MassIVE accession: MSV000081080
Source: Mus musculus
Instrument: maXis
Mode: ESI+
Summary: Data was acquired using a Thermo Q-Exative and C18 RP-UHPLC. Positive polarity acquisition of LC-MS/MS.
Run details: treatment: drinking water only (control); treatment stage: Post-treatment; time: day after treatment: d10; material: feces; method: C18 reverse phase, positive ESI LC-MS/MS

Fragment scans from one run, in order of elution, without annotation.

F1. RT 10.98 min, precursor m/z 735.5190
#Ion m/z	relative abundance
117.094	451
313.205	304
328.714	330
361.230	284
380.252	345
389.264	332
395.259	559
409.278	425
431.297	359
438.797	570
447.301	295
453.298	381
453.808	438
477.313	570
482.326	471
482.818	385
496.344	695
511.347	321
535.349	315
554.384	306
563.383	284
569.390	326
686.816	803
687.152	1511
687.484	1557
687.818	515
716.491	400
735.518	10000

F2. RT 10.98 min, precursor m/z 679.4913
#Ion m/z	relative abundance
117.095	4453
175.140	3857
186.130	4004
215.149	3279
351.234	5806
371.250	3569
380.255	9985
389.261	8262
409.276	9824
409.781	3938
437.291	3569
438.299	9116
438.801	4116
447.306	10000
467.320	5918
467.819	4709
496.340	8184
496.844	5034
505.345	4341
506.349	3359
525.359	4551
525.866	3892
554.383	3359
563.390	5596
583.413	4211
611.402	3086
621.431	3938
679.486	3601

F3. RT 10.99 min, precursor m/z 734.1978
#Ion m/z	relative abundance
99.083	1561
117.095	947
186.131	1704
380.255	1677
395.758	1102
424.282	1129
424.788	1109
447.304	818
453.307	832
467.317	1149
467.826	1177
496.341	1136
505.349	906
506.353	879
511.345	940
511.851	1758
549.376	1014
569.391	1731
569.898	980
621.433	825
627.937	980
686.819	6558
687.153	10000
687.484	5591
687.823	1960
688.151	1292
688.478	839
730.844	1237

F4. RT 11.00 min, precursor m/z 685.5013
#Ion m/z	relative abundance
117.095	6392
157.128	2878
175.138	4175
186.131	3188
233.179	4822
313.207	5117
331.216	4658
351.234	3315
380.255	7588
380.759	3904
389.262	8613
409.278	7168
409.776	3293
438.299	9082
438.801	3362
447.304	9531
467.321	5947
467.822	5991
496.343	7407
496.844	3196
505.346	7666
525.363	5308
554.383	4453
563.390	5425
621.434	6611
622.436	3330
679.480	10000
680.482	3655

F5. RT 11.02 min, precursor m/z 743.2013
#Ion m/z	relative abundance
99.082	1631
115.080	2150
321.195	1428
387.245	1428
405.256	1732
409.788	1555
446.307	1707
446.793	1782
447.309	1454
460.304	1378
466.313	1492
475.812	1593
521.372	1428
525.369	1404
525.849	1404
540.367	1896
562.884	1492
579.382	1366
686.816	9077
687.147	10000
687.488	5371
687.824	4563
688.155	1782
700.499	1404
701.500	3843
702.157	1884
720.838	2427
741.182	1428

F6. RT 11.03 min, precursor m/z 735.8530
#Ion m/z	relative abundance
157.128	152
313.205	169
361.233	209
366.245	156
380.255	181
389.261	298
395.262	164
402.271	156
409.775	197
424.281	193
447.306	206
453.309	330
453.808	179
467.317	242
482.325	266
482.819	202
540.368	179
563.395	252
621.443	170
679.477	314
686.816	500
687.155	572
687.489	644
687.825	505
688.154	208
688.481	167
733.733	169
735.854	10000

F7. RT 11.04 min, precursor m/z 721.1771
#Ion m/z	relative abundance
175.143	548
255.155	535
306.199	390
322.210	473
344.222	522
350.221	429
371.262	421
389.268	456
409.272	403
431.292	421
431.802	429
447.306	443
460.319	762
467.829	482
468.325	482
489.329	596
491.336	390
505.346	671
518.353	508
547.370	964
554.391	456
563.432	552
621.432	583
701.496	526
701.836	587
702.157	513
719.670	504
721.179	10000

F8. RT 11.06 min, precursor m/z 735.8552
#Ion m/z	relative abundance
99.084	239
175.138	239
186.129	254
361.226	196
380.261	192
389.260	254
419.273	208
424.285	175
438.303	192
447.308	320
453.303	255
467.324	188
477.316	199
482.328	240
496.341	157
505.350	175
511.344	156
512.352	192
540.377	238
563.392	161
593.404	167
621.436	209
680.489	157
686.828	237
687.155	477
687.491	536
687.818	247
735.854	10000

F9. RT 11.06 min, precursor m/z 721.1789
#Ion m/z	relative abundance
117.094	531
186.130	254
208.141	296
351.239	311
364.242	262
389.261	313
402.268	360
402.779	256
409.281	403
431.291	264
431.795	352
433.289	452
438.304	267
447.301	668
460.319	378
489.335	467
491.338	288
496.345	309
518.357	331
547.377	337
549.376	446
550.389	254
563.387	337
621.443	350
622.435	269
685.717	256
716.523	267
721.179	10000

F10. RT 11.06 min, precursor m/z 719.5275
#Ion m/z	relative abundance
117.094	4939
157.111	3999
175.139	4641
179.125	5137
375.243	5557
402.270	4197
402.767	4419
431.288	4443
431.793	4470
438.299	8594
438.804	3950
447.306	4075
460.315	6890
460.810	5605
467.322	3481
467.822	4124
489.832	4075
505.350	5161
547.376	3975
555.390	3408
563.393	4321
605.921	3333
607.421	4026
612.427	3333
621.432	10000
641.452	3506
665.459	6592
679.486	3975

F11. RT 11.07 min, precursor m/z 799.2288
#Ion m/z	relative abundance
115.077	538
165.105	432
223.145	416
252.985	447
266.184	464
273.200	656
351.229	570
361.233	432
402.275	447
403.273	778
419.267	453
438.801	629
467.829	533
475.313	538
548.385	607
621.442	442
686.818	570
687.153	1785
687.497	506
721.517	682
750.198	900
750.520	597
750.869	623
751.204	474
752.838	432
793.285	421
797.260	453
799.226	10000

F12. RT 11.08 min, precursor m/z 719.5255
#Ion m/z	relative abundance
99.082	4470
103.079	5620
117.094	8672
157.126	4985
175.135	8066
313.213	4351
380.254	5073
402.268	7490
402.773	6255
429.301	5195
431.794	9033
433.287	5708
438.300	6616
438.803	4954
447.298	5649
460.308	5742
467.331	4412
467.824	4985
489.332	5439
489.837	5557
496.847	4502
505.351	7344
554.884	6255
576.397	6646
605.413	4744
634.443	6255
665.460	4834
679.485	10000

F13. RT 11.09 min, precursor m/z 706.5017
#Ion m/z	relative abundance
117.093	752
157.108	575
186.132	651
233.186	721
291.222	479
313.200	696
342.224	545
371.755	560
380.255	676
389.268	580
389.300	575
409.786	530
438.292	525
439.312	676
445.305	474
496.342	717
524.357	459
525.363	863
554.388	630
679.471	969
683.271	504
686.821	3208
687.155	2240
687.482	1100
687.828	494
702.836	833
703.739	464
706.499	10000

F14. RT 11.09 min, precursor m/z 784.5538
#Ion m/z	relative abundance
117.097	403
177.122	388
215.152	488
380.755	508
409.278	522
409.784	602
410.765	562
438.298	682
446.510	398
475.820	388
482.328	677
491.328	423
526.357	612
540.877	577
562.389	488
563.891	408
620.427	547
677.463	408
681.467	433
687.151	786
687.903	383
688.142	383
735.519	1254
735.858	930
736.192	2404
736.509	612
736.860	970
784.557	10000

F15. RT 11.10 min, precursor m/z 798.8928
#Ion m/z	relative abundance
99.082	525
151.086	916
177.122	697
215.172	531
314.709	584
325.217	551
374.235	783
402.752	704
409.275	511
447.298	624
468.311	763
491.324	631
496.339	837
497.836	929
519.350	823
569.399	823
634.450	531
667.432	723
687.160	943
721.176	750
721.214	591
736.170	564
750.533	903
750.626	578
750.859	690
795.588	578
796.957	538
798.894	10000

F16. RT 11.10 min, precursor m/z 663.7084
#Ion m/z	relative abundance
117.091	2191
133.090	4785
239.159	2068
336.214	2377
337.210	2561
359.232	2438
361.242	3025
403.257	2161
403.763	2346
409.264	2222
410.264	2068
410.775	3364
417.287	2098
418.275	2191
465.322	2253
467.318	2161
474.995	2130
496.842	2346
517.359	2191
520.349	2191
547.375	2532
563.374	2871
584.401	2130
598.407	2037
606.429	2161
650.436	2377
659.601	2377
663.701	10000

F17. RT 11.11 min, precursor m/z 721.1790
#Ion m/z	relative abundance
99.083	168
117.095	151
186.132	150
335.224	155
375.245	224
380.252	281
402.769	179
403.269	144
431.289	222
433.288	173
438.295	240
438.806	144
447.305	297
460.318	230
467.317	352
467.823	199
489.335	185
491.340	216
496.340	227
505.348	168
518.361	194
563.394	252
607.416	193
621.441	245
664.455	165
665.466	153
679.478	166
721.180	10000

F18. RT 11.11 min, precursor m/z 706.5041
#Ion m/z	relative abundance
215.147	423
233.183	561
273.196	404
331.219	519
351.233	299
380.254	522
389.258	549
409.275	384
429.290	278
438.305	432
438.797	285
447.305	361
467.322	471
467.823	579
496.344	414
505.350	512
525.865	444
563.400	558
603.421	301
612.414	400
621.430	480
679.479	540
680.480	404
686.820	967
687.159	448
687.486	331
687.814	320
706.504	10000

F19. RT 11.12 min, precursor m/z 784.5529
#Ion m/z	relative abundance
187.125	359
226.951	388
352.221	338
380.257	334
380.286	347
395.259	359
410.276	316
432.296	319
438.292	347
438.807	309
453.311	457
460.821	322
475.317	372
504.842	475
525.866	372
554.375	338
565.382	338
569.894	444
679.475	322
720.854	775
721.174	569
735.521	591
735.856	878
736.188	632
736.518	556
736.869	331
739.497	372
784.553	10000

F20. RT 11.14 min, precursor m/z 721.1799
#Ion m/z	relative abundance
175.138	168
306.199	148
313.205	165
344.221	150
373.247	187
375.246	155
389.262	170
402.272	255
409.278	288
409.775	154
431.293	284
433.287	324
438.301	332
438.797	145
447.303	212
460.315	209
467.320	244
489.331	175
496.342	199
505.349	153
518.357	148
518.855	142
547.380	249
607.414	236
621.431	168
665.461	191
679.478	154
721.179	10000

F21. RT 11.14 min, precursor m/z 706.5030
#Ion m/z	relative abundance
117.094	220
186.132	249
233.185	242
244.177	223
313.205	182
331.216	277
351.236	178
351.732	184
371.250	174
379.238	181
380.258	196
380.758	186
389.260	299
409.281	180
409.779	299
438.296	728
438.803	251
447.306	459
467.321	426
467.821	178
496.346	421
505.347	323
563.395	344
621.437	198
679.483	330
680.480	207
687.153	268
706.503	10000

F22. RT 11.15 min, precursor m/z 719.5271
#Ion m/z	relative abundance
117.093	9800
175.139	6011
331.216	4631
364.242	4302
373.248	4155
380.759	3953
389.260	5220
402.268	7979
409.274	6523
431.290	10000
433.290	4817
438.299	5845
438.806	6250
447.305	5186
460.316	9062
460.810	5645
467.318	6196
489.333	5898
489.833	6509
491.330	6416
496.343	6270
505.343	4595
518.859	4871
525.367	6729
547.377	4651
563.391	4651
665.464	4485
679.479	7148

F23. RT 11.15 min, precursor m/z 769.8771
#Ion m/z	relative abundance
313.208	345
361.236	363
380.258	412
389.262	546
395.264	363
409.277	744
417.275	525
438.301	536
453.304	377
467.318	374
475.319	479
482.316	451
504.825	381
534.377	402
545.389	374
563.389	437
622.448	367
720.845	931
721.173	677
721.518	1921
721.845	525
722.505	363
733.496	374
734.510	335
737.525	367
741.211	374
759.081	342
769.879	10000

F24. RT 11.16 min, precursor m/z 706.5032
#Ion m/z	relative abundance
117.095	152
175.137	136
186.128	152
233.184	140
313.207	225
322.217	148
331.219	141
351.233	160
380.257	274
389.263	339
390.266	134
409.279	375
438.296	450
438.795	193
447.303	463
467.321	281
467.821	241
496.345	186
505.351	218
516.365	150
525.369	172
554.389	262
563.392	371
612.434	122
621.434	238
679.478	458
686.826	132
706.504	10000

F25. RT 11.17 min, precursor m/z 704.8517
#Ion m/z	relative abundance
117.092	5371
186.132	4211
233.185	3379
313.208	3958
342.232	4048
351.239	3779
371.249	3899
380.257	4553
389.262	6206
409.280	10000
409.782	4167
438.301	6978
438.804	4553
439.299	3245
447.306	7573
448.307	3394
467.322	8584
467.823	4419
496.343	4568
496.847	3586
505.348	6802
525.363	6367
554.384	4629
554.883	4761
563.391	8022
621.437	5610
679.482	5742
701.506	3943

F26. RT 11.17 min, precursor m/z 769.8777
#Ion m/z	relative abundance
291.225	386
351.233	306
359.240	451
373.253	445
405.254	384
417.275	295
438.298	405
447.309	378
467.830	319
496.845	496
525.365	625
525.864	300
533.362	311
533.868	405
540.384	343
563.389	504
591.415	322
641.453	357
679.480	437
706.167	405
720.844	762
721.177	1033
721.511	1075
721.711	300
721.844	529
722.260	335
733.505	309
769.879	10000

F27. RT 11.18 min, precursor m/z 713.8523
#Ion m/z	relative abundance
157.107	3474
161.119	2705
186.129	3030
331.220	3357
344.237	3589
375.255	2937
380.257	4172
402.269	4614
409.277	7109
431.294	10000
433.281	2820
438.302	4290
438.793	2798
447.304	5781
460.316	6016
467.322	5010
489.338	3264
495.843	2727
496.344	3777
505.351	2983
516.349	2961
525.352	2891
546.874	2705
665.474	3823
687.486	5596
711.506	6318
711.739	2751
712.156	4358

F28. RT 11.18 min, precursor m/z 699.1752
#Ion m/z	relative abundance
117.094	7305
157.109	4719
175.138	2974
186.130	6162
233.180	3254
313.209	4893
322.226	2888
351.235	3813
380.256	3188
380.758	2952
409.277	4827
409.780	6206
437.291	3557
438.299	5713
438.804	10000
447.307	3428
467.321	5347
467.823	5195
496.343	7759
496.847	3557
503.328	2693
505.354	6338
525.364	3210
525.869	5732
554.389	4438
563.393	3125
621.439	2759
679.477	4031

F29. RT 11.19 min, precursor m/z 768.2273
#Ion m/z	relative abundance
117.094	2139
359.221	1990
380.260	1508
395.259	1669
405.261	1879
424.293	1594
431.293	1396
446.297	2101
446.791	1582
447.305	1866
460.309	1421
463.307	1656
467.321	1917
475.317	2274
496.343	1768
504.342	1693
505.349	1681
533.362	3386
562.880	1471
576.392	1508
684.498	1508
706.488	1409
720.841	6489
721.175	10000
721.511	4783
721.850	3635
722.181	3423
753.511	2139

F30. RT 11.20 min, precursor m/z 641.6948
#Ion m/z	relative abundance
99.084	1832
108.090	1561
151.087	1675
205.156	1832
236.162	2172
315.211	1720
322.052	1448
337.221	1901
373.242	2556
388.255	1787
411.263	1628
412.934	1832
424.285	1493
437.293	1471
461.103	1606
480.989	1516
534.377	1493
540.474	1538
542.626	1877
557.358	1720
563.384	1471
568.883	1810
569.395	2534
599.408	1606
603.525	1720
638.236	1538
639.369	1991
641.693	10000

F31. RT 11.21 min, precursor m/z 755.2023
#Ion m/z	relative abundance
115.079	334
117.094	305
142.949	316
175.139	408
351.238	500
361.228	390
424.277	467
438.302	456
453.303	390
467.824	345
504.335	419
525.369	334
554.386	390
563.410	309
564.403	309
569.392	463
593.398	309
706.167	1761
706.504	1636
706.839	1989
707.179	856
707.504	735
709.485	415
711.502	349
726.836	342
735.526	404
735.844	467
755.201	10000

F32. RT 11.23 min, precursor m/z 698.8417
#Ion m/z	relative abundance
115.078	6221
117.095	6602
157.108	4268
175.140	4490
233.180	4133
322.216	3533
331.216	3555
351.234	9136
371.249	4644
380.255	9487
389.264	9199
409.282	6333
409.783	4421
438.303	7266
438.801	6313
447.309	7153
448.307	3733
467.321	10000
490.316	3999
496.343	9424
496.846	7510
505.354	3777
525.365	6265
525.869	3955
554.390	3401
563.392	4155
603.434	3467
621.436	3577

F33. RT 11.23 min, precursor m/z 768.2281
#Ion m/z	relative abundance
117.095	2338
233.182	2019
266.178	1592
281.190	1566
303.186	1665
322.206	1775
388.256	2155
417.277	2998
438.297	1934
446.297	3843
467.318	1628
467.819	2007
496.348	1689
504.339	1799
505.350	1566
525.370	1787
533.358	2313
554.403	1665
583.416	1970
591.397	1750
720.842	3257
721.174	10000
721.509	1995
721.843	2484
722.173	1628
738.531	1542
753.512	1653
764.856	1714

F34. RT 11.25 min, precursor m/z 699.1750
#Ion m/z	relative abundance
115.077	3101
117.094	4397
186.131	3906
273.181	2854
313.205	4817
379.247	2766
380.256	6987
389.259	3748
409.280	10000
409.781	3345
437.296	3521
438.299	9648
438.805	3835
447.303	9302
448.306	3467
466.308	2976
467.325	7563
487.338	2891
496.345	6357
505.349	8213
525.367	4939
554.885	3486
563.396	4482
583.408	3887
583.910	2871
603.427	3188
621.435	3748
679.478	2803

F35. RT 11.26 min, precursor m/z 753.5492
#Ion m/z	relative abundance
157.130	1100
351.224	1100
361.228	947
380.259	1501
389.262	1214
390.264	1241
395.259	1014
409.283	1367
424.280	1100
438.299	1821
447.304	1448
453.303	1047
467.318	1000
511.348	1594
511.855	1161
563.400	1127
569.395	1021
621.442	914
641.435	887
679.469	1581
706.166	9468
706.501	10000
706.836	5850
707.170	3330
707.495	1708
711.493	1094
737.517	988
750.532	894

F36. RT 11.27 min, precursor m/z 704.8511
#Ion m/z	relative abundance
117.095	4607
175.138	4070
186.129	5791
313.208	3684
331.218	3970
351.235	4714
371.252	3276
380.256	7368
380.756	4404
389.263	9492
409.280	5728
409.778	5762
438.301	10000
438.802	6348
447.306	8569
448.308	3381
467.325	7158
467.825	5376
496.342	8086
497.346	3350
505.347	7744
525.369	6455
525.867	3831
554.383	4854
554.887	3398
563.396	5522
621.436	5713
679.480	6860

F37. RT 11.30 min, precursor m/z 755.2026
#Ion m/z	relative abundance
117.094	273
157.108	307
186.127	249
205.149	222
357.239	242
366.237	260
380.762	231
402.772	222
409.278	343
424.284	356
438.298	266
447.302	272
453.308	425
477.319	232
482.334	238
496.339	229
511.855	246
525.369	303
540.377	289
679.479	317
706.173	638
706.501	817
706.844	625
707.172	373
707.504	213
709.492	276
737.520	226
755.203	10000

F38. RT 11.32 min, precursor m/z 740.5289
#Ion m/z	relative abundance
115.079	340
175.139	327
186.128	359
313.212	335
331.223	298
351.743	290
364.748	306
380.255	509
409.281	322
431.297	409
432.292	359
438.306	322
438.805	443
447.306	330
460.813	403
461.327	340
467.331	477
467.828	314
489.337	451
621.427	301
665.461	435
679.474	359
692.481	335
720.851	340
721.177	356
723.507	353
736.525	385
740.529	10000

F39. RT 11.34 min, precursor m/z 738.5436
#Ion m/z	relative abundance
117.094	6934
186.135	5088
208.143	4285
215.155	4912
313.213	6792
344.231	4355
373.758	6099
389.261	7075
402.273	5190
409.272	10000
409.787	4216
431.293	4285
433.288	4460
447.305	9268
460.317	5366
491.341	5020
496.338	4878
505.338	4844
525.355	4006
547.886	6030
554.382	3762
607.423	4983
679.483	5054
680.472	4216
735.524	5923
735.863	4460
736.497	4250
736.759	9302

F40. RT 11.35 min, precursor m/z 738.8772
#Ion m/z	relative abundance
108.090	8867
137.109	6250
150.101	5195
157.125	4805
175.138	5078
179.125	5625
186.130	5430
344.726	5078
373.250	5234
373.749	5391
375.247	6133
389.262	5938
402.269	6016
433.297	7031
438.803	6992
447.299	6680
460.317	4727
467.324	7188
489.333	10000
495.333	5000
496.363	5352
505.348	6797
518.862	6289
607.426	4961
621.430	5078
723.515	6953
735.842	5625
736.768	5117

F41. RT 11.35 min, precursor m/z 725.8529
#Ion m/z	relative abundance
175.143	730
331.216	684
379.245	718
380.259	770
380.763	506
389.277	604
403.252	546
408.273	540
409.285	552
429.291	563
438.301	793
447.308	1271
466.322	615
467.317	696
468.321	701
487.339	552
496.337	569
505.348	701
563.392	684
564.395	632
679.479	822
680.501	558
706.173	2799
706.502	1759
706.829	1340
707.169	1046
721.846	943
725.853	10000

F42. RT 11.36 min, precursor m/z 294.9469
#Ion m/z	relative abundance
64.975	855
90.980	1003
114.962	1464
115.897	724
115.968	10000
116.969	855
117.963	5083
118.966	970
119.957	2681
120.963	806
121.958	888
122.860	691
129.078	1069
133.981	872
135.975	757
149.955	740
158.054	1003
160.082	839
168.088	822
175.109	1003
177.177	1086
186.101	822
195.086	806
229.969	1481
231.960	839
237.071	724
247.976	1332
254.158	905

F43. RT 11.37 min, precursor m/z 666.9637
#Ion m/z	relative abundance
108.090	2192
117.095	2162
157.108	2071
166.091	2373
219.137	2071
342.205	2132
380.252	2913
397.159	2162
425.344	2192
447.835	2102
464.654	2282
482.857	2433
496.347	2192
505.347	2612
533.032	2282
555.374	2491
582.900	2312
583.407	2192
590.750	2282
592.916	2252
609.408	3062
635.426	3873
648.443	3094
648.782	2192
652.449	2102
666.963	10000

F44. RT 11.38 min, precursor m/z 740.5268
#Ion m/z	relative abundance
115.078	321
175.137	208
266.183	229
351.232	185
380.258	220
389.264	299
402.270	276
409.280	352
431.289	225
438.300	193
459.318	207
467.321	264
467.824	274
489.337	196
489.835	279
496.347	274
505.350	177
525.360	240
547.383	294
605.413	216
607.422	175
621.445	188
679.480	301
680.480	197
721.180	175
723.504	230
737.520	278
740.528	10000

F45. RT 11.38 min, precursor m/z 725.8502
#Ion m/z	relative abundance
117.094	432
175.140	420
233.186	413
322.218	262
380.254	451
380.756	340
389.265	575
409.275	721
409.778	371
438.303	517
438.801	325
439.307	306
447.307	459
467.324	721
496.347	417
496.842	415
525.362	274
525.865	349
554.381	367
563.394	332
632.456	269
679.484	408
706.172	604
706.505	342
706.844	398
706.851	497
707.174	303
725.850	10000

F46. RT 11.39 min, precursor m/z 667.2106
#Ion m/z	relative abundance
117.098	1238
157.108	1086
180.118	1591
188.105	1086
204.093	1147
255.169	1024
335.224	1101
366.244	1071
393.175	1040
403.771	1361
407.779	1208
435.953	1697
438.296	1422
439.952	1392
446.287	1208
461.287	1238
467.361	1177
489.831	1071
494.338	1270
533.368	1666
557.373	1101
576.184	1055
584.878	1208
591.393	1483
656.170	1040
661.431	1177
663.774	1055
667.209	10000

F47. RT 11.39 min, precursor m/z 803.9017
#Ion m/z	relative abundance
147.108	731
157.113	682
223.808	690
380.740	608
381.251	740
410.270	723
424.273	879
438.298	1224
439.283	814
447.307	928
469.317	641
496.340	748
540.382	887
554.630	682
613.930	814
642.442	633
679.489	920
706.517	616
706.824	649
708.908	657
709.501	674
740.189	797
754.862	1142
755.207	1232
755.530	1208
755.872	887
756.205	1273
803.900	10000

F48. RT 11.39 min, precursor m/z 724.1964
#Ion m/z	relative abundance
117.095	2803
157.126	2571
159.140	2399
175.138	2708
186.130	2515
331.214	3013
371.251	5068
380.259	4319
380.758	2668
409.277	4126
410.268	2495
438.298	6240
447.303	4990
466.808	3052
467.323	10000
467.821	3533
496.346	3379
525.365	4548
554.885	2859
563.400	3474
564.391	2590
583.411	3032
621.438	4741
679.477	3838
680.471	2515
721.182	4224
721.851	2438
721.953	2764

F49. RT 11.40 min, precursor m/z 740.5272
#Ion m/z	relative abundance
117.094	210
186.128	167
351.234	216
373.246	311
380.253	273
402.770	166
409.274	175
433.287	213
438.303	316
447.304	291
460.314	261
460.813	218
467.324	228
489.332	252
492.336	170
496.341	275
496.847	172
518.360	393
518.855	211
525.359	188
547.377	203
549.377	257
665.455	207
679.475	218
723.514	160
737.517	350
738.529	177
740.528	10000

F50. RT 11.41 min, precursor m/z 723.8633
#Ion m/z	relative abundance
117.094	6196
215.153	4094
331.222	4788
371.250	6914
380.253	8208
381.248	3445
389.261	7026
400.768	3042
409.275	7090
438.302	8164
438.798	4675
447.310	7495
467.320	6914
496.341	10000
505.349	9463
506.348	3311
525.365	4653
525.871	4519
563.396	5215
584.417	4385
612.435	3354
621.443	3489
641.450	3064
679.480	4341
706.502	4319
721.186	4585
721.518	6084
721.852	3735

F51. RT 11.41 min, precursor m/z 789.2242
#Ion m/z	relative abundance
99.100	677
137.071	628
157.126	777
233.181	768
431.288	603
446.290	785
475.826	785
489.333	859
496.340	1537
504.329	884
525.364	1058
533.357	760
547.373	620
562.379	793
563.393	1066
576.886	744
725.514	826
740.195	645
740.526	3313
740.676	661
740.855	3354
741.033	637
741.210	1190
741.533	686
741.855	1355
784.542	744
785.555	917
789.229	10000
